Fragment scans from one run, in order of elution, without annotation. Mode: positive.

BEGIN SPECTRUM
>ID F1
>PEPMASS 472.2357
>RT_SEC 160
mz:81.0283 int:20
mz:84.0736 int:18
mz:86.0907 int:20
mz:87.0581 int:19
mz:95.8913 int:20
mz:110.0664 int:21
mz:127.0478 int:72
mz:136.0577 int:36
mz:136.0743 int:20
mz:137.0710 int:20
mz:143.0797 int:29
mz:144.0720 int:19
mz:155.0789 int:22
mz:171.0739 int:30
mz:172.0735 int:30
mz:184.1106 int:21
mz:186.1202 int:20
mz:189.0839 int:100
mz:190.0892 int:20
mz:203.1049 int:18
mz:211.1091 int:19
mz:215.1412 int:18
mz:222.0645 int:20
mz:224.1311 int:18
mz:226.1570 int:18
mz:242.1545 int:24
mz:253.1278 int:26
mz:259.0955 int:19
mz:314.0604 int:19
mz:329.2002 int:20
mz:349.6819 int:18
mz:386.7122 int:29
mz:387.2047 int:18
mz:392.9880 int:20
mz:431.7088 int:20
mz:470.1946 int:20
END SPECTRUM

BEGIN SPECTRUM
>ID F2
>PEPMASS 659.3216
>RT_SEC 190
mz:70.0612 int:17
mz:86.0906 int:17
mz:120.0771 int:14
mz:141.1081 int:18
mz:149.0570 int:15
mz:156.0742 int:13
mz:183.1542 int:13
mz:185.0531 int:13
mz:187.1032 int:16
mz:208.1302 int:13
mz:214.1207 int:13
mz:216.0770 int:15
mz:227.1439 int:13
mz:231.0967 int:100
mz:257.2145 int:13
mz:264.1341 int:13
mz:298.1350 int:21
mz:301.2022 int:14
mz:304.1038 int:13
mz:316.1493 int:23
mz:346.1259 int:13
mz:365.1874 int:13
mz:381.1536 int:15
mz:401.2364 int:19
mz:411.2202 int:15
mz:415.1657 int:13
mz:419.2397 int:13
mz:420.1519 int:13
mz:429.2314 int:24
mz:439.2027 int:15
mz:450.1322 int:13
mz:487.1993 int:14
mz:542.2878 int:18
mz:642.4196 int:16
mz:643.6597 int:13
mz:659.3221 int:32
END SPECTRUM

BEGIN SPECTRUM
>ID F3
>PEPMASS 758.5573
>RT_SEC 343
mz:122.9961 int:11
mz:134.9909 int:12
mz:136.0694 int:10
mz:142.8964 int:10
mz:159.1035 int:9
mz:170.0218 int:11
mz:176.0570 int:11
mz:179.0156 int:16
mz:184.0678 int:100
mz:184.0994 int:16
mz:185.0826 int:11
mz:185.1637 int:11
mz:188.0585 int:10
mz:229.1192 int:10
mz:275.1631 int:12
mz:276.8937 int:11
mz:277.2279 int:9
mz:278.1223 int:11
mz:293.9151 int:9
mz:341.0185 int:11
mz:361.1221 int:12
mz:372.9199 int:9
mz:383.1620 int:10
mz:383.9835 int:12
mz:409.1895 int:11
mz:423.0819 int:12
mz:488.9420 int:9
mz:489.0167 int:11
mz:496.3279 int:9
mz:514.0968 int:12
mz:558.9295 int:9
mz:567.8897 int:12
mz:588.2830 int:10
mz:597.2753 int:9
mz:654.9644 int:9
mz:751.0284 int:9
END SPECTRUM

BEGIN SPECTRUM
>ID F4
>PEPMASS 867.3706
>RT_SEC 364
mz:173.0604 int:5
mz:207.9953 int:5
mz:281.0976 int:5
mz:302.9880 int:4
mz:315.0119 int:4
mz:345.2387 int:4
mz:345.7745 int:4
mz:368.9844 int:4
mz:371.9650 int:4
mz:374.0074 int:4
mz:437.1900 int:9
mz:437.9094 int:4
mz:439.1832 int:3
mz:451.3939 int:3
mz:451.8628 int:4
mz:453.1667 int:100
mz:453.2552 int:5
mz:453.3218 int:4
mz:454.1686 int:22
mz:455.1680 int:10
mz:456.1634 int:5
mz:470.9357 int:4
mz:477.9197 int:5
mz:481.2369 int:4
mz:497.0638 int:5
mz:522.0515 int:5
mz:527.7764 int:4
mz:528.9507 int:4
mz:544.3773 int:3
mz:607.9284 int:4
mz:639.2891 int:4
mz:686.4125 int:4
mz:726.6020 int:4
mz:740.6871 int:4
mz:782.8691 int:4
mz:806.9904 int:5
END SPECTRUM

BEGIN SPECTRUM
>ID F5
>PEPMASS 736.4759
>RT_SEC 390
mz:60.9076 int:11
mz:111.0032 int:17
mz:124.9949 int:12
mz:148.1237 int:11
mz:165.1246 int:12
mz:168.0547 int:13
mz:184.0704 int:56
mz:185.0742 int:12
mz:281.9409 int:10
mz:308.2177 int:10
mz:317.2042 int:12
mz:322.2708 int:13
mz:323.2677 int:12
mz:347.1169 int:10
mz:351.2549 int:11
mz:372.1521 int:12
mz:385.1877 int:13
mz:437.1910 int:100
mz:438.1946 int:37
mz:438.2704 int:16
mz:439.1980 int:20
mz:441.2928 int:12
mz:445.2898 int:10
mz:460.0242 int:14
mz:465.1119 int:13
mz:469.2625 int:10
mz:486.9655 int:14
mz:512.8935 int:14
mz:566.9894 int:13
mz:577.5101 int:14
mz:604.2030 int:12
mz:689.0176 int:12
mz:719.5127 int:12
mz:720.0673 int:10
mz:727.7530 int:11
mz:734.4870 int:11
END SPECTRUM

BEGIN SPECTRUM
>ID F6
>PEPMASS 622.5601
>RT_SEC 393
mz:104.0997 int:10
mz:125.0995 int:14
mz:134.9956 int:9
mz:140.0614 int:12
mz:140.8954 int:9
mz:148.0344 int:14
mz:156.0691 int:16
mz:162.0408 int:13
mz:217.1299 int:15
mz:299.2248 int:15
mz:301.2950 int:17
mz:322.2679 int:100
mz:323.2754 int:22
mz:324.1230 int:9
mz:325.2835 int:11
mz:339.2836 int:10
mz:340.2995 int:11
mz:350.1721 int:11
mz:351.2517 int:10
mz:356.8774 int:11
mz:371.1555 int:10
mz:372.0338 int:15
mz:373.0812 int:9
mz:389.1662 int:14
mz:396.7795 int:12
mz:401.9956 int:10
mz:437.1856 int:10
mz:437.9049 int:12
mz:444.9800 int:14
mz:453.1014 int:11
mz:471.9886 int:11
mz:474.8389 int:11
mz:478.3106 int:10
mz:482.8820 int:10
mz:509.2631 int:10
mz:552.7247 int:12
END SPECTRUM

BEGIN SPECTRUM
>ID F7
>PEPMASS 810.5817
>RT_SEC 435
mz:58.0362 int:7
mz:86.0869 int:8
mz:124.9969 int:9
mz:146.9818 int:8
mz:162.0510 int:7
mz:184.0694 int:100
mz:185.0705 int:7
mz:207.9953 int:12
mz:210.9876 int:7
mz:211.1291 int:8
mz:279.8824 int:8
mz:288.9236 int:7
mz:291.2835 int:8
mz:339.1931 int:8
mz:341.3052 int:8
mz:341.7240 int:7
mz:355.3021 int:7
mz:375.1655 int:7
mz:380.8662 int:7
mz:407.2019 int:7
mz:489.3821 int:6
mz:503.2209 int:7
mz:534.1892 int:7
mz:591.5232 int:9
mz:621.6006 int:7
mz:628.5486 int:10
mz:649.5278 int:8
mz:676.1651 int:7
mz:724.3051 int:6
mz:725.0436 int:7
mz:725.4932 int:7
mz:752.4026 int:7
mz:784.2936 int:7
mz:806.5757 int:11
mz:807.4761 int:7
mz:808.4937 int:7
END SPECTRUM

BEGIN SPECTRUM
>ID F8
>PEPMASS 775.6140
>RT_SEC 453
mz:77.0290 int:14
mz:124.9974 int:11
mz:132.8631 int:13
mz:134.1286 int:11
mz:146.9753 int:10
mz:167.1749 int:10
mz:184.0701 int:100
mz:185.0760 int:20
mz:247.2509 int:9
mz:286.9436 int:12
mz:290.0872 int:10
mz:313.2820 int:9
mz:318.9830 int:12
mz:326.2561 int:9
mz:342.3049 int:12
mz:356.1758 int:9
mz:360.1372 int:10
mz:394.3207 int:9
mz:410.8162 int:9
mz:417.1703 int:10
mz:443.2461 int:9
mz:452.2644 int:12
mz:526.9319 int:12
mz:605.2749 int:11
mz:605.5537 int:16
mz:614.5238 int:9
mz:630.1844 int:10
mz:632.5569 int:10
mz:632.6320 int:12
mz:633.5732 int:12
mz:635.5632 int:10
mz:635.5819 int:14
mz:665.9744 int:10
mz:759.5736 int:11
mz:772.5616 int:9
mz:773.6233 int:9
END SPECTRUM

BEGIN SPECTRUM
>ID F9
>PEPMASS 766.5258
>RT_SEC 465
mz:91.0476 int:10
mz:95.0791 int:10
mz:98.9797 int:8
mz:111.1144 int:8
mz:124.9994 int:9
mz:140.0777 int:10
mz:164.0103 int:13
mz:174.0606 int:8
mz:184.0697 int:100
mz:185.0711 int:23
mz:186.0718 int:15
mz:203.1754 int:12
mz:267.2604 int:9
mz:282.2801 int:11
mz:341.2994 int:8
mz:343.2188 int:8
mz:350.2872 int:9
mz:351.2502 int:10
mz:361.2731 int:11
mz:437.2934 int:9
mz:441.3098 int:9
mz:489.1573 int:8
mz:507.4026 int:25
mz:508.4047 int:9
mz:509.4961 int:9
mz:576.5153 int:11
mz:578.4643 int:8
mz:589.4816 int:17
mz:607.4967 int:18
mz:607.5719 int:9
mz:625.5107 int:13
mz:627.5275 int:24
mz:716.3920 int:9
mz:725.5352 int:8
mz:725.5726 int:9
mz:763.6082 int:17
END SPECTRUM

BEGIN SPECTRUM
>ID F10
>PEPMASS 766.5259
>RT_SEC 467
mz:93.0642 int:15
mz:103.1182 int:17
mz:119.0810 int:15
mz:149.1260 int:17
mz:179.1406 int:23
mz:184.0705 int:89
mz:185.0756 int:21
mz:239.2386 int:26
mz:302.2480 int:17
mz:310.2700 int:16
mz:313.2724 int:20
mz:315.2636 int:26
mz:330.2932 int:21
mz:341.3016 int:17
mz:351.2516 int:14
mz:373.1770 int:14
mz:411.3839 int:19
mz:467.3790 int:25
mz:497.0322 int:14
mz:507.4024 int:100
mz:507.4611 int:19
mz:508.4104 int:30
mz:577.5141 int:20
mz:589.4872 int:43
mz:589.6144 int:15
mz:591.4937 int:15
mz:603.6075 int:15
mz:607.5002 int:17
mz:624.5573 int:14
mz:625.5229 int:20
mz:627.5384 int:82
mz:628.5336 int:43
mz:648.4265 int:20
mz:726.5074 int:22
mz:726.6011 int:14
mz:748.5052 int:20
END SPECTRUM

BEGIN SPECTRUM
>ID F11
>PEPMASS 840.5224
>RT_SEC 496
mz:97.0921 int:11
mz:146.9962 int:13
mz:155.0055 int:14
mz:174.0345 int:12
mz:184.0712 int:100
mz:184.0995 int:13
mz:185.0726 int:30
mz:208.0009 int:11
mz:224.1515 int:12
mz:239.2335 int:11
mz:268.1290 int:10
mz:313.2744 int:10
mz:361.1713 int:11
mz:405.0784 int:10
mz:423.2988 int:14
mz:520.5081 int:11
mz:574.0268 int:11
mz:577.5195 int:54
mz:578.5234 int:18
mz:580.3212 int:14
mz:580.5463 int:10
mz:599.5398 int:15
mz:629.3309 int:10
mz:654.5781 int:10
mz:655.5013 int:11
mz:656.4153 int:10
mz:668.4764 int:14
mz:699.4835 int:12
mz:723.4982 int:24
mz:725.5483 int:14
mz:780.6509 int:12
mz:781.6177 int:11
mz:782.5665 int:33
mz:783.5768 int:14
mz:798.4915 int:12
mz:838.5607 int:18
END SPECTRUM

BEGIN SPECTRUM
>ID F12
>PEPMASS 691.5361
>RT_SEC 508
mz:95.0790 int:10
mz:98.9775 int:11
mz:99.0747 int:10
mz:124.9971 int:11
mz:153.1226 int:12
mz:156.1310 int:10
mz:184.0699 int:100
mz:185.0759 int:13
mz:205.0894 int:11
mz:219.2086 int:17
mz:229.1130 int:10
mz:229.1401 int:14
mz:239.2332 int:13
mz:254.2860 int:13
mz:262.1696 int:11
mz:263.1716 int:12
mz:271.1907 int:11
mz:284.2641 int:18
mz:284.2890 int:11
mz:306.2944 int:10
mz:308.9686 int:12
mz:326.3048 int:17
mz:333.2476 int:15
mz:359.1827 int:15
mz:509.9896 int:11
mz:523.3823 int:11
mz:548.4655 int:21
mz:548.5167 int:10
mz:549.4937 int:12
mz:550.5231 int:45
mz:551.5209 int:11
mz:552.5358 int:55
mz:553.5400 int:18
mz:583.3558 int:11
mz:674.5264 int:10
mz:688.5275 int:10
END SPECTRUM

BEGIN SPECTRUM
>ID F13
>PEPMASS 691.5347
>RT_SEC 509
mz:81.0622 int:6
mz:104.0997 int:11
mz:123.0711 int:8
mz:123.1020 int:7
mz:124.9951 int:7
mz:133.0876 int:6
mz:137.0941 int:7
mz:171.1279 int:7
mz:183.8677 int:8
mz:184.0695 int:100
mz:185.0746 int:6
mz:223.1378 int:7
mz:228.1337 int:6
mz:239.2335 int:8
mz:266.2931 int:7
mz:281.1375 int:6
mz:286.3208 int:6
mz:308.2112 int:7
mz:311.2514 int:6
mz:313.2748 int:6
mz:341.2720 int:5
mz:414.1507 int:8
mz:425.3094 int:6
mz:487.3173 int:6
mz:496.3370 int:6
mz:507.4167 int:7
mz:514.9313 int:6
mz:549.4256 int:6
mz:550.1901 int:6
mz:550.5189 int:36
mz:551.4263 int:5
mz:551.5256 int:19
mz:552.5321 int:73
mz:553.5349 int:13
mz:589.3783 int:5
mz:675.5396 int:6
END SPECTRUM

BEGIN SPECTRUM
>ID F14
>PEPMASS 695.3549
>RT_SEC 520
mz:124.1032 int:12
mz:142.0470 int:12
mz:165.1070 int:10
mz:183.9917 int:11
mz:184.0701 int:62
mz:185.0881 int:12
mz:189.0823 int:11
mz:215.1281 int:11
mz:245.1173 int:9
mz:296.6822 int:10
mz:301.0363 int:12
mz:310.3087 int:9
mz:311.2865 int:11
mz:337.0237 int:10
mz:338.2125 int:10
mz:393.0898 int:17
mz:421.2972 int:11
mz:437.2646 int:9
mz:475.6840 int:10
mz:505.2606 int:12
mz:511.5356 int:10
mz:516.5564 int:9
mz:525.1837 int:18
mz:550.5189 int:24
mz:552.5312 int:50
mz:553.5375 int:27
mz:554.5421 int:17
mz:581.2474 int:83
mz:582.2454 int:40
mz:608.6439 int:13
mz:637.3086 int:36
mz:637.3730 int:14
mz:638.3156 int:35
mz:639.3089 int:9
mz:659.2892 int:100
mz:693.4953 int:10
END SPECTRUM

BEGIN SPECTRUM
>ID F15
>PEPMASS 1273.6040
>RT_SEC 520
mz:184.0699 int:5
mz:204.0746 int:5
mz:392.3728 int:4
mz:463.3309 int:5
mz:581.2469 int:12
mz:581.3273 int:5
mz:583.2678 int:6
mz:602.6608 int:6
mz:603.5336 int:4
mz:632.9565 int:5
mz:634.4761 int:4
mz:635.4647 int:4
mz:635.6601 int:6
mz:636.1313 int:5
mz:636.4718 int:5
mz:636.7732 int:5
mz:637.3068 int:100
mz:637.4456 int:7
mz:637.7769 int:4
mz:638.3020 int:38
mz:639.3160 int:10
mz:640.3417 int:4
mz:640.4877 int:5
mz:654.3188 int:5
mz:660.2918 int:9
mz:661.4058 int:4
mz:678.3220 int:5
mz:761.5946 int:5
mz:782.5647 int:4
mz:784.5493 int:5
mz:808.5780 int:6
mz:818.6197 int:5
mz:835.6851 int:5
mz:852.3576 int:5
mz:888.6839 int:4
mz:1273.6035 int:13
END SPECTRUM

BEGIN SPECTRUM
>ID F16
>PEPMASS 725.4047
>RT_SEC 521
mz:86.0886 int:15
mz:89.1013 int:33
mz:109.0972 int:16
mz:126.0462 int:15
mz:135.1087 int:15
mz:143.0128 int:16
mz:147.0370 int:14
mz:155.0078 int:14
mz:173.1229 int:16
mz:184.0703 int:100
mz:185.0794 int:15
mz:208.0465 int:14
mz:229.1371 int:19
mz:265.2557 int:18
mz:274.9751 int:16
mz:279.2621 int:21
mz:305.2794 int:18
mz:337.2683 int:30
mz:364.2600 int:16
mz:365.2607 int:14
mz:393.0776 int:14
mz:520.4894 int:18
mz:527.0634 int:14
mz:530.5283 int:14
mz:539.5120 int:14
mz:542.4995 int:18
mz:544.5063 int:17
mz:581.2644 int:14
mz:637.3140 int:16
mz:639.3133 int:17
mz:659.2891 int:30
mz:660.2985 int:13
mz:666.4825 int:44
mz:667.4920 int:17
mz:668.4903 int:25
mz:669.4858 int:15
END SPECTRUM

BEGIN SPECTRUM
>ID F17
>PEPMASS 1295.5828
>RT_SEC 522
mz:86.0886 int:7
mz:184.0670 int:13
mz:193.1328 int:8
mz:291.9824 int:7
mz:365.1828 int:11
mz:529.0001 int:7
mz:536.3960 int:7
mz:542.5363 int:11
mz:591.4691 int:6
mz:637.2965 int:18
mz:638.3048 int:12
mz:638.3586 int:8
mz:639.3031 int:13
mz:654.3294 int:10
mz:656.3282 int:7
mz:659.2868 int:100
mz:659.5378 int:7
mz:660.2893 int:51
mz:660.4341 int:8
mz:661.2859 int:11
mz:661.3438 int:7
mz:662.4404 int:9
mz:677.2759 int:6
mz:702.3090 int:7
mz:734.2781 int:9
mz:760.5803 int:10
mz:762.6050 int:9
mz:768.9200 int:8
mz:771.1541 int:8
mz:780.5336 int:6
mz:782.5445 int:7
mz:813.7008 int:8
mz:861.6677 int:7
mz:881.6746 int:7
mz:929.6968 int:8
mz:963.6219 int:7
END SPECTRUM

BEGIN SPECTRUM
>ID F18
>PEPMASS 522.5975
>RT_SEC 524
mz:85.0772 int:10
mz:107.0452 int:8
mz:152.0007 int:8
mz:155.0080 int:7
mz:167.0335 int:9
mz:168.9247 int:10
mz:181.1579 int:8
mz:184.0322 int:8
mz:184.0726 int:9
mz:185.9654 int:10
mz:227.1138 int:6
mz:243.1668 int:7
mz:262.7207 int:5
mz:270.3080 int:8
mz:277.1653 int:6
mz:317.2244 int:8
mz:339.2114 int:7
mz:347.1360 int:5
mz:355.8719 int:8
mz:357.0654 int:7
mz:375.2925 int:5
mz:377.2899 int:5
mz:405.2987 int:8
mz:405.3827 int:7
mz:424.1829 int:9
mz:426.1955 int:9
mz:432.1172 int:11
mz:444.1210 int:4
mz:450.3719 int:9
mz:464.5128 int:7
mz:478.3847 int:8
mz:485.8178 int:6
mz:503.3502 int:5
mz:507.5333 int:7
mz:520.4493 int:4
mz:522.5969 int:100
END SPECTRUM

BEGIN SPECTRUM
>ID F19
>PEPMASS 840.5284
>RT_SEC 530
mz:142.1155 int:8
mz:146.9753 int:8
mz:175.1007 int:8
mz:184.0698 int:100
mz:185.0729 int:19
mz:186.0709 int:8
mz:194.1258 int:8
mz:204.0790 int:10
mz:262.0473 int:9
mz:265.2524 int:12
mz:295.9940 int:9
mz:313.2708 int:10
mz:339.1999 int:8
mz:354.2980 int:8
mz:366.1330 int:9
mz:398.4005 int:8
mz:481.9253 int:9
mz:561.5027 int:10
mz:577.5211 int:27
mz:578.5159 int:22
mz:600.4807 int:8
mz:652.6512 int:9
mz:653.5381 int:11
mz:659.6144 int:11
mz:663.5129 int:9
mz:685.5991 int:8
mz:694.5914 int:9
mz:699.6246 int:8
mz:723.4922 int:8
mz:778.6215 int:11
mz:779.4988 int:9
mz:780.5695 int:10
mz:781.4875 int:8
mz:781.5723 int:12
mz:782.5779 int:16
mz:784.6021 int:12
END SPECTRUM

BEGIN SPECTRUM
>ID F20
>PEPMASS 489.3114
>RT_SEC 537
mz:114.0548 int:13
mz:124.0810 int:9
mz:161.0327 int:8
mz:183.1567 int:8
mz:185.0448 int:7
mz:203.0904 int:7
mz:211.1954 int:7
mz:213.1587 int:5
mz:229.1464 int:7
mz:233.0706 int:10
mz:255.1969 int:5
mz:302.2136 int:9
mz:337.2627 int:8
mz:350.1982 int:10
mz:383.3490 int:8
mz:397.2786 int:7
mz:414.2154 int:7
mz:427.2014 int:8
mz:428.4308 int:4
mz:431.3379 int:8
mz:446.1298 int:5
mz:446.3440 int:5
mz:449.3855 int:7
mz:452.3782 int:9
mz:473.4409 int:8
mz:475.4023 int:7
mz:479.1066 int:4
mz:486.3657 int:10
mz:486.4879 int:10
mz:487.3610 int:7
mz:489.3109 int:100
END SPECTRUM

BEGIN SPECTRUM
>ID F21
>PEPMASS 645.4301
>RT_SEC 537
mz:86.0877 int:6
mz:112.0805 int:5
mz:127.1071 int:12
mz:145.0935 int:6
mz:146.9774 int:100
mz:147.1143 int:5
mz:147.9843 int:10
mz:148.9792 int:11
mz:184.0734 int:11
mz:192.0736 int:7
mz:247.2383 int:7
mz:258.9131 int:6
mz:259.9922 int:4
mz:264.2686 int:6
mz:265.2671 int:7
mz:267.8329 int:5
mz:303.1785 int:5
mz:341.3051 int:6
mz:365.2934 int:5
mz:393.2396 int:6
mz:421.3094 int:5
mz:439.3771 int:41
mz:440.3829 int:11
mz:441.3721 int:5
mz:442.3966 int:5
mz:444.9759 int:5
mz:448.3453 int:5
mz:461.3630 int:19
mz:462.3657 int:10
mz:502.3739 int:5
mz:585.3505 int:17
mz:586.3622 int:10
mz:587.3680 int:5
mz:605.4408 int:6
mz:643.7043 int:5
mz:645.4288 int:8
END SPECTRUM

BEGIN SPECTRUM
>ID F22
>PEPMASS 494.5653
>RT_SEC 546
mz:81.0660 int:14
mz:91.0522 int:7
mz:96.0006 int:7
mz:98.9781 int:16
mz:105.0658 int:10
mz:124.0084 int:8
mz:155.0060 int:9
mz:183.0309 int:8
mz:183.1062 int:8
mz:184.0695 int:8
mz:205.1616 int:11
mz:218.1601 int:10
mz:233.1032 int:8
mz:236.2276 int:7
mz:242.2441 int:8
mz:270.2827 int:11
mz:270.3154 int:8
mz:282.2795 int:8
mz:284.2870 int:8
mz:308.1041 int:11
mz:341.1520 int:7
mz:344.3206 int:7
mz:372.3726 int:11
mz:394.3179 int:7
mz:405.1319 int:7
mz:407.2673 int:8
mz:407.3596 int:11
mz:412.3337 int:10
mz:432.5320 int:7
mz:434.3530 int:7
mz:452.3714 int:10
mz:455.3019 int:7
mz:476.4014 int:7
mz:488.4957 int:7
mz:492.5575 int:8
mz:494.5657 int:100
END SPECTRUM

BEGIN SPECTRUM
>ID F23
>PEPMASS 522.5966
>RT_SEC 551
mz:123.0778 int:5
mz:124.0789 int:5
mz:133.0946 int:3
mz:140.0638 int:4
mz:158.9909 int:5
mz:184.0700 int:4
mz:218.9736 int:5
mz:242.2750 int:4
mz:269.9291 int:3
mz:270.3078 int:3
mz:271.3222 int:6
mz:284.0919 int:6
mz:285.2222 int:5
mz:293.2547 int:3
mz:311.1394 int:5
mz:322.3149 int:4
mz:368.3929 int:4
mz:380.3311 int:3
mz:381.3011 int:4
mz:384.2490 int:4
mz:402.3667 int:3
mz:410.3933 int:3
mz:422.3100 int:3
mz:425.4040 int:4
mz:441.3356 int:3
mz:442.3593 int:3
mz:449.7863 int:3
mz:463.2585 int:4
mz:472.4383 int:4
mz:476.2222 int:3
mz:484.3513 int:3
mz:500.1178 int:4
mz:502.4009 int:6
mz:519.4778 int:4
mz:520.3589 int:4
mz:522.5958 int:100
END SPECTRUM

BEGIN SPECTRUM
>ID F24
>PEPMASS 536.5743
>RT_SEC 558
mz:184.0697 int:8
mz:207.1100 int:8
mz:241.1470 int:7
mz:254.2766 int:5
mz:256.8443 int:5
mz:264.2596 int:6
mz:266.2734 int:6
mz:279.2871 int:9
mz:282.2778 int:9
mz:283.2979 int:7
mz:284.2950 int:19
mz:284.3397 int:9
mz:285.2989 int:7
mz:286.1558 int:7
mz:299.3003 int:5
mz:309.2798 int:9
mz:312.3252 int:6
mz:319.2951 int:7
mz:333.8831 int:5
mz:340.3506 int:8
mz:349.1794 int:6
mz:354.3807 int:6
mz:376.1937 int:7
mz:380.3228 int:6
mz:382.0343 int:6
mz:385.3597 int:7
mz:492.3632 int:8
mz:494.5180 int:8
mz:495.2654 int:6
mz:518.4281 int:8
mz:522.5369 int:6
mz:526.3062 int:8
mz:532.5175 int:5
mz:533.5868 int:7
mz:534.4233 int:7
mz:536.5768 int:100
END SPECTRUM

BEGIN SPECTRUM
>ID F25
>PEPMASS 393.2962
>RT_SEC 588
mz:115.9586 int:5
mz:121.0227 int:10
mz:122.0235 int:10
mz:124.0788 int:9
mz:125.9971 int:11
mz:148.0198 int:11
mz:149.0182 int:100
mz:150.0219 int:11
mz:151.0267 int:8
mz:152.0374 int:12
mz:182.0901 int:7
mz:184.0695 int:42
mz:185.0690 int:7
mz:186.0683 int:7
mz:189.1123 int:8
mz:199.0257 int:11
mz:208.1843 int:5
mz:220.1486 int:7
mz:222.0966 int:9
mz:237.1043 int:9
mz:257.1152 int:7
mz:262.2488 int:6
mz:264.2731 int:15
mz:265.1588 int:9
mz:266.1924 int:9
mz:279.1178 int:5
mz:303.3030 int:8
mz:375.3268 int:7
mz:377.0850 int:5
mz:378.3019 int:5
mz:390.2531 int:7
mz:390.3474 int:10
END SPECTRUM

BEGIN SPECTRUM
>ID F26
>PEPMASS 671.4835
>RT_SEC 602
mz:87.0371 int:12
mz:109.0952 int:8
mz:117.0595 int:11
mz:139.1055 int:10
mz:151.1099 int:12
mz:158.1072 int:11
mz:171.1071 int:13
mz:173.1310 int:9
mz:232.2018 int:8
mz:233.1691 int:11
mz:259.1979 int:11
mz:264.2647 int:9
mz:268.2625 int:10
mz:309.2836 int:10
mz:311.3005 int:12
mz:313.2783 int:12
mz:319.2314 int:11
mz:321.2271 int:9
mz:326.6978 int:9
mz:380.3464 int:9
mz:401.2826 int:8
mz:428.4226 int:8
mz:454.6812 int:9
mz:466.5285 int:8
mz:481.4330 int:9
mz:493.2374 int:11
mz:529.2385 int:9
mz:536.5071 int:8
mz:538.5165 int:10
mz:575.4709 int:10
mz:633.4819 int:10
mz:654.4664 int:11
mz:667.4672 int:12
mz:669.4622 int:11
mz:669.5112 int:16
mz:671.4869 int:100
END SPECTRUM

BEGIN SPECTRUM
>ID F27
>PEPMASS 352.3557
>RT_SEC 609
mz:69.9928 int:14
mz:79.0485 int:15
mz:81.0531 int:13
mz:86.0906 int:25
mz:97.0783 int:10
mz:109.0950 int:11
mz:124.0852 int:14
mz:124.9947 int:37
mz:125.0193 int:11
mz:125.9970 int:20
mz:133.0943 int:12
mz:136.0623 int:10
mz:163.1471 int:15
mz:165.0888 int:12
mz:166.0572 int:9
mz:182.0925 int:10
mz:184.0690 int:100
mz:185.0721 int:19
mz:199.0871 int:11
mz:213.1351 int:10
mz:230.1582 int:13
mz:248.1420 int:9
mz:254.1305 int:18
mz:256.2645 int:11
mz:264.2663 int:31
mz:265.2667 int:18
mz:272.1571 int:13
mz:275.1034 int:10
mz:298.1318 int:14
mz:309.1327 int:11
mz:311.1982 int:12
mz:316.1730 int:9
mz:317.8259 int:15
mz:334.2097 int:11
mz:346.2655 int:9
mz:349.1753 int:9
END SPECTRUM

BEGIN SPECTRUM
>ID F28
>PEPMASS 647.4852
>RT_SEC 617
mz:87.0394 int:14
mz:111.0830 int:12
mz:177.1614 int:11
mz:184.0699 int:100
mz:184.1104 int:14
mz:186.0738 int:13
mz:195.0883 int:12
mz:204.0945 int:13
mz:227.1227 int:14
mz:233.1752 int:14
mz:252.2764 int:13
mz:259.2171 int:12
mz:264.2679 int:36
mz:264.3180 int:14
mz:265.2787 int:28
mz:316.0075 int:13
mz:321.3019 int:12
mz:331.8089 int:13
mz:335.2203 int:18
mz:336.2303 int:13
mz:353.2665 int:12
mz:369.3509 int:13
mz:385.2313 int:16
mz:391.2387 int:12
mz:408.3418 int:15
mz:441.2225 int:13
mz:454.1473 int:15
mz:504.4794 int:12
mz:508.5387 int:13
mz:539.6104 int:13
mz:582.6222 int:12
mz:615.5045 int:14
mz:632.6354 int:18
mz:645.4691 int:18
mz:645.5999 int:16
mz:647.4824 int:52
END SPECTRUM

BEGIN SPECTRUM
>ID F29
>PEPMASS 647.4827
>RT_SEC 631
mz:109.0927 int:8
mz:133.0939 int:9
mz:139.1075 int:8
mz:149.1290 int:9
mz:161.1304 int:9
mz:163.1377 int:9
mz:166.1962 int:8
mz:184.0718 int:28
mz:184.0905 int:10
mz:219.1078 int:7
mz:219.2049 int:9
mz:223.0894 int:8
mz:262.2458 int:7
mz:264.2663 int:12
mz:270.1825 int:8
mz:276.2348 int:9
mz:283.2635 int:9
mz:315.3916 int:7
mz:333.1921 int:11
mz:334.7542 int:10
mz:335.1763 int:9
mz:335.2177 int:16
mz:336.2216 int:8
mz:338.1672 int:8
mz:368.3986 int:7
mz:409.1759 int:10
mz:490.3874 int:8
mz:507.3608 int:7
mz:531.4382 int:10
mz:583.4884 int:7
mz:627.4247 int:8
mz:632.6189 int:7
mz:644.5925 int:21
mz:645.4709 int:14
mz:645.5084 int:15
mz:647.4789 int:100
END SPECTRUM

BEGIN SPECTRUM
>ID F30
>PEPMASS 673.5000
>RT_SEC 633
mz:111.8595 int:9
mz:118.0508 int:8
mz:124.9593 int:10
mz:136.0531 int:10
mz:186.1278 int:10
mz:201.1598 int:8
mz:213.1613 int:11
mz:263.1135 int:9
mz:269.1290 int:9
mz:273.0533 int:9
mz:273.2537 int:8
mz:303.0155 int:15
mz:309.1857 int:9
mz:320.2191 int:7
mz:328.2369 int:8
mz:335.2119 int:21
mz:338.2377 int:10
mz:341.3011 int:10
mz:342.2859 int:9
mz:367.2408 int:8
mz:391.2391 int:7
mz:392.2267 int:10
mz:420.9010 int:8
mz:456.3225 int:10
mz:518.2016 int:10
mz:519.3834 int:11
mz:536.5570 int:8
mz:558.5391 int:11
mz:575.4034 int:8
mz:587.5403 int:9
mz:644.3442 int:9
mz:659.5148 int:8
mz:670.6135 int:9
mz:670.9584 int:8
mz:671.4769 int:17
mz:673.5016 int:100
END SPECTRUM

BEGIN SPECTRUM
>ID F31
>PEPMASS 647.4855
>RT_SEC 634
mz:93.0700 int:9
mz:101.0675 int:9
mz:111.1145 int:8
mz:118.0532 int:8
mz:118.0769 int:10
mz:124.0833 int:7
mz:162.9912 int:7
mz:177.1059 int:8
mz:184.0653 int:15
mz:207.1132 int:8
mz:222.8560 int:8
mz:259.0956 int:8
mz:262.2502 int:7
mz:264.2633 int:27
mz:269.0838 int:8
mz:280.2318 int:8
mz:280.2651 int:20
mz:281.1443 int:8
mz:282.2823 int:14
mz:295.2119 int:8
mz:313.2684 int:11
mz:335.2220 int:11
mz:336.2288 int:8
mz:390.2379 int:7
mz:391.0197 int:8
mz:392.2432 int:13
mz:409.3228 int:10
mz:507.3640 int:7
mz:583.6066 int:7
mz:589.5186 int:8
mz:602.5002 int:8
mz:604.4536 int:8
mz:636.0415 int:9
mz:644.5395 int:13
mz:645.4695 int:18
mz:647.4871 int:100
END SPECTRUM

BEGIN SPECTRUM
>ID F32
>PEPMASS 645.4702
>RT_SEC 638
mz:80.9406 int:15
mz:109.1078 int:13
mz:121.0988 int:18
mz:126.0956 int:13
mz:135.1136 int:15
mz:139.0682 int:11
mz:141.1553 int:16
mz:158.0523 int:17
mz:165.1212 int:13
mz:169.1859 int:12
mz:181.1180 int:15
mz:188.0671 int:15
mz:250.1824 int:15
mz:258.2166 int:14
mz:260.2105 int:11
mz:262.2552 int:11
mz:264.2670 int:12
mz:292.1602 int:11
mz:293.2109 int:12
mz:295.1985 int:11
mz:313.2770 int:22
mz:314.2753 int:11
mz:333.2021 int:27
mz:334.2099 int:13
mz:335.2251 int:19
mz:362.0262 int:13
mz:369.2521 int:13
mz:389.2335 int:13
mz:467.3649 int:13
mz:525.4504 int:11
mz:551.2637 int:11
mz:588.5494 int:13
mz:589.4756 int:11
mz:642.5880 int:13
mz:643.4654 int:14
mz:645.4705 int:100
END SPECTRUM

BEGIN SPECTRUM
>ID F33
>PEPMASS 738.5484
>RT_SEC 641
mz:64.9221 int:6
mz:120.9653 int:14
mz:157.0916 int:5
mz:164.0034 int:15
mz:184.0695 int:27
mz:184.0955 int:5
mz:185.0749 int:11
mz:186.0766 int:6
mz:225.2214 int:6
mz:247.0072 int:5
mz:313.2751 int:5
mz:415.2278 int:5
mz:458.2491 int:5
mz:467.3567 int:5
mz:485.3317 int:6
mz:558.5308 int:6
mz:575.5280 int:5
mz:577.5217 int:6
mz:578.5081 int:5
mz:584.0869 int:5
mz:598.5457 int:5
mz:599.5010 int:16
mz:599.6102 int:5
mz:600.4937 int:7
mz:601.5930 int:5
mz:652.2971 int:5
mz:666.4739 int:6
mz:671.4774 int:5
mz:695.4703 int:6
mz:697.4649 int:6
mz:705.5854 int:5
mz:734.4518 int:6
mz:735.4779 int:7
mz:735.5650 int:6
mz:736.4388 int:5
mz:738.5509 int:100
END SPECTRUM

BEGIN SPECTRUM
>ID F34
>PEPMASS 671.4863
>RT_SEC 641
mz:115.0699 int:10
mz:118.0813 int:14
mz:133.0877 int:10
mz:137.1011 int:12
mz:137.1291 int:11
mz:152.8869 int:15
mz:176.0915 int:11
mz:194.1539 int:10
mz:218.9383 int:12
mz:220.9519 int:9
mz:277.2117 int:11
mz:280.2318 int:10
mz:283.2586 int:19
mz:283.2953 int:9
mz:301.1849 int:12
mz:311.2924 int:11
mz:313.2820 int:12
mz:316.1243 int:14
mz:328.3564 int:11
mz:331.1757 int:9
mz:333.2036 int:23
mz:335.2216 int:9
mz:341.2263 int:13
mz:355.1973 int:9
mz:355.2872 int:12
mz:391.2608 int:9
mz:460.3920 int:10
mz:467.5336 int:10
mz:475.2856 int:10
mz:505.4710 int:10
mz:520.2545 int:10
mz:533.4109 int:11
mz:573.4398 int:10
mz:615.5739 int:12
mz:669.6319 int:10
mz:671.4884 int:100
END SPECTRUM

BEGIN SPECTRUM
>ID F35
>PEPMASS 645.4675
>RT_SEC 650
mz:134.0800 int:12
mz:149.0906 int:11
mz:170.0190 int:9
mz:177.1002 int:20
mz:200.1544 int:13
mz:236.1377 int:12
mz:249.2204 int:12
mz:262.2453 int:8
mz:264.2615 int:24
mz:266.0980 int:12
mz:275.1991 int:9
mz:277.2177 int:12
mz:280.2677 int:11
mz:280.7671 int:8
mz:299.3069 int:16
mz:301.2152 int:13
mz:305.6961 int:12
mz:310.3152 int:9
mz:313.2742 int:11
mz:314.2691 int:13
mz:333.2007 int:9
mz:335.2172 int:9
mz:389.2676 int:10
mz:390.2531 int:10
mz:437.2015 int:12
mz:470.3870 int:14
mz:521.4373 int:9
mz:553.4718 int:10
mz:576.5624 int:8
mz:604.5645 int:12
mz:611.4562 int:9
mz:642.4608 int:8
mz:643.3906 int:10
mz:643.4971 int:9
mz:643.6302 int:9
mz:645.4658 int:100
END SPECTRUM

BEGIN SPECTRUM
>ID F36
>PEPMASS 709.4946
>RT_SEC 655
mz:101.0874 int:14
mz:121.0592 int:14
mz:145.1293 int:13
mz:155.1713 int:20
mz:164.0027 int:14
mz:184.0700 int:34
mz:185.0717 int:17
mz:186.0723 int:19
mz:227.1944 int:18
mz:232.1653 int:23
mz:282.2917 int:19
mz:294.2765 int:19
mz:382.3997 int:19
mz:464.2896 int:12
mz:466.5325 int:19
mz:507.4298 int:14
mz:550.4835 int:17
mz:565.5093 int:16
mz:575.4896 int:15
mz:580.5029 int:16
mz:589.4841 int:13
mz:590.5560 int:19
mz:625.0392 int:14
mz:641.4414 int:17
mz:641.5107 int:100
mz:642.5173 int:55
mz:643.5184 int:33
mz:651.4588 int:13
mz:666.4353 int:15
mz:680.4511 int:14
mz:695.5823 int:15
mz:706.5987 int:18
mz:707.4603 int:31
mz:707.4963 int:18
mz:707.5653 int:18
mz:709.4921 int:14
END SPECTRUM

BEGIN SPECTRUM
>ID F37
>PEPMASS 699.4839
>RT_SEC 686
mz:124.9928 int:14
mz:128.0067 int:15
mz:147.1094 int:12
mz:150.0073 int:17
mz:176.0649 int:13
mz:184.0690 int:100
mz:226.9489 int:15
mz:230.0259 int:11
mz:233.0305 int:17
mz:243.2132 int:14
mz:282.2818 int:13
mz:292.9447 int:13
mz:293.2204 int:12
mz:298.9669 int:15
mz:333.1999 int:14
mz:335.2322 int:11
mz:338.2782 int:14
mz:358.2983 int:12
mz:370.3555 int:14
mz:390.0176 int:11
mz:427.2598 int:13
mz:439.3412 int:11
mz:444.3387 int:14
mz:457.2722 int:24
mz:494.5404 int:16
mz:554.4685 int:12
mz:575.4850 int:12
mz:603.5395 int:16
mz:632.4896 int:13
mz:641.4951 int:14
mz:669.4863 int:23
mz:689.9790 int:14
mz:696.5887 int:21
mz:696.6526 int:12
mz:697.6354 int:12
mz:699.4920 int:33
END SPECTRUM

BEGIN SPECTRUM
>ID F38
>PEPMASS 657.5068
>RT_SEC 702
mz:120.0990 int:14
mz:133.0876 int:9
mz:150.0978 int:8
mz:165.1609 int:8
mz:176.0628 int:12
mz:226.9615 int:9
mz:233.0149 int:10
mz:241.1905 int:9
mz:244.8379 int:8
mz:245.1117 int:10
mz:245.2175 int:9
mz:279.2369 int:9
mz:287.9485 int:9
mz:292.2076 int:8
mz:308.2852 int:11
mz:311.1715 int:10
mz:318.2172 int:10
mz:319.2180 int:10
mz:335.2950 int:9
mz:337.2744 int:9
mz:377.2598 int:9
mz:395.3009 int:8
mz:399.0010 int:8
mz:435.4220 int:9
mz:473.0657 int:9
mz:494.5727 int:10
mz:498.7148 int:10
mz:526.4310 int:9
mz:601.5173 int:18
mz:602.5093 int:9
mz:618.3746 int:8
mz:618.5575 int:8
mz:636.4988 int:9
mz:654.4875 int:8
mz:655.5009 int:16
mz:657.5086 int:100
END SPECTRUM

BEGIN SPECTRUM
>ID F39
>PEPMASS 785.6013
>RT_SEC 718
mz:59.9973 int:6
mz:86.0897 int:14
mz:95.0812 int:9
mz:120.9566 int:8
mz:146.9764 int:18
mz:161.0757 int:7
mz:184.0702 int:100
mz:185.0690 int:10
mz:208.0068 int:7
mz:227.1254 int:8
mz:349.2134 int:7
mz:367.2911 int:6
mz:466.3228 int:6
mz:467.3647 int:6
mz:468.4071 int:7
mz:481.3287 int:8
mz:504.3321 int:7
mz:507.4351 int:7
mz:524.3798 int:10
mz:546.5085 int:6
mz:576.4924 int:8
mz:577.5127 int:11
mz:596.4749 int:7
mz:598.4928 int:8
mz:640.4913 int:6
mz:643.5104 int:6
mz:648.4900 int:8
mz:657.5370 int:7
mz:723.4898 int:7
mz:725.5444 int:7
mz:740.4332 int:6
mz:781.5493 int:8
mz:782.5745 int:13
mz:783.5934 int:11
mz:785.5953 int:13
mz:785.6125 int:12
END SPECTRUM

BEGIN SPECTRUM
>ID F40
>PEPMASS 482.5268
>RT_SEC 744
mz:104.0061 int:13
mz:145.0978 int:10
mz:162.0441 int:9
mz:176.0618 int:11
mz:201.2384 int:10
mz:219.0786 int:12
mz:226.2480 int:10
mz:230.2466 int:9
mz:236.1374 int:8
mz:239.1528 int:11
mz:240.2701 int:11
mz:254.2800 int:38
mz:256.2610 int:9
mz:256.8883 int:12
mz:257.3058 int:10
mz:258.2665 int:9
mz:259.2770 int:19
mz:261.1401 int:10
mz:268.3040 int:12
mz:277.1346 int:14
mz:283.3073 int:8
mz:287.3063 int:11
mz:298.0937 int:11
mz:310.3391 int:10
mz:339.1333 int:11
mz:367.4229 int:10
mz:376.1466 int:13
mz:394.2955 int:8
mz:441.2879 int:11
mz:462.6964 int:9
mz:464.5100 int:26
mz:465.5283 int:11
mz:479.0137 int:7
mz:479.1051 int:10
mz:480.5479 int:100
mz:482.5307 int:70
END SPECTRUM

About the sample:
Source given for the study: Homo sapiens
Instrument: maXis
Preparation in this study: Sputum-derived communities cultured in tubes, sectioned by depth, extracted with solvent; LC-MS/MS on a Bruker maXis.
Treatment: tobramycin
Material: sputum culture section
Study: 3D WinCF Tubes
